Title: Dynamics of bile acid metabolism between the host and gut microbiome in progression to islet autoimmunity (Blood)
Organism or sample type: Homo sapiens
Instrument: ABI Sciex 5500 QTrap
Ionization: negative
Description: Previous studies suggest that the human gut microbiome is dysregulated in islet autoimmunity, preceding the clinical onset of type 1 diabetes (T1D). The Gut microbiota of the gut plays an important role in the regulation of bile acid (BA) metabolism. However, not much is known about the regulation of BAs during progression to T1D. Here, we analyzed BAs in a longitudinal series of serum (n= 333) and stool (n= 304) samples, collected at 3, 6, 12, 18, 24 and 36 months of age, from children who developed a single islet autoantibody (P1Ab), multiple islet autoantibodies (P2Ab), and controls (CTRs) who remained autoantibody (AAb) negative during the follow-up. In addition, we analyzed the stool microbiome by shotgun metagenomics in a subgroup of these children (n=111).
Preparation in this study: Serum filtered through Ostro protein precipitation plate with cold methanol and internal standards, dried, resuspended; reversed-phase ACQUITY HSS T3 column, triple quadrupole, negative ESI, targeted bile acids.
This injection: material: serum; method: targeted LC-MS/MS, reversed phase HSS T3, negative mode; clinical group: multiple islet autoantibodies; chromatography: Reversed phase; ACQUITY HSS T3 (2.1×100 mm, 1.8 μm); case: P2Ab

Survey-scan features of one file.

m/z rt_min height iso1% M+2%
80.003 5.60 9.7e2 - -
106.907 5.62 6.1e1 - -
74.008 5.77 1.2e2 - -
106.907 5.95 9.7e1 - -
106.900 6.03 6.1e1 - -
80.004 6.04 1.5e2 - -
74.007 6.08 7.3e1 - -
74.009 6.19 9.6e1 - -
74.008 6.22 1.1e2 - -
74.009 6.29 1.4e2 - -
74.010 6.31 1.2e2 - -
80.004 6.32 7.5e1 - -
74.011 6.65 7.7e2 - -
74.010 6.65 7.2e2 - -
74.012 6.96 1.1e4 - -
74.011 6.96 1.1e4 - -
74.010 6.97 9.8e3 - -
80.005 7.27 9.7e1 - -
74.012 7.48 7.6e1 - -
74.003 7.54 3.7e4 - -
387.201 7.62 9.9e2 - -
387.200 7.62 2.3e2 - -
80.005 7.63 1.6e2 - -
80.005 7.73 1.4e2 - -
387.201 7.73 1.1e2 - -
80.005 7.86 9.7e1 - -
74.003 7.89 1.9e2 - -
123.100 7.96 1.1e2 - -
371.200 7.98 2.6e2 - -
387.200 8.00 1.2e2 - -
387.201 8.02 4.2e1 - -
123.100 8.27 1.2e2 - -
371.200 8.32 1.0e2 - -
74.003 8.41 2.6e2 - -
74.003 8.65 1.6e2 - -
74.002 8.82 5.0e2 - -
123.100 8.85 1.6e2 - -
74.005 9.07 2.6e2 - -
74.004 9.07 1.7e2 - -
389.200 9.52 2.0e3 - -
74.005 9.80 1.1e2 - -
124.002 9.85 4.8e1 - -
395.300 10.15 1.5e5 - -
391.300 10.17 7.8e3 - -
391.304 10.17 7.3e3 - -
391.305 10.18 7.8e3 - -
395.300 10.35 3.9e4 - -
347.100 10.62 1.1e4 - -
343.200 10.64 2.4e4 - -
391.305 10.80 1.8e3 - -
74.002 10.82 1.7e6 - -
74.002 11.22 1.6e3 - -
391.307 11.39 1.9e4 - -
391.306 11.39 1.9e4 - -
391.308 12.20 3.5e3 - -
395.301 13.67 6.4e4 - -
391.301 13.69 3.5e4 - -
395.301 14.13 1.4e5 - -
395.302 14.13 8.7e4 - -
391.302 14.15 7.0e3 - -
379.300 17.27 1.7e5 - -
375.300 17.30 7.1e3 - -
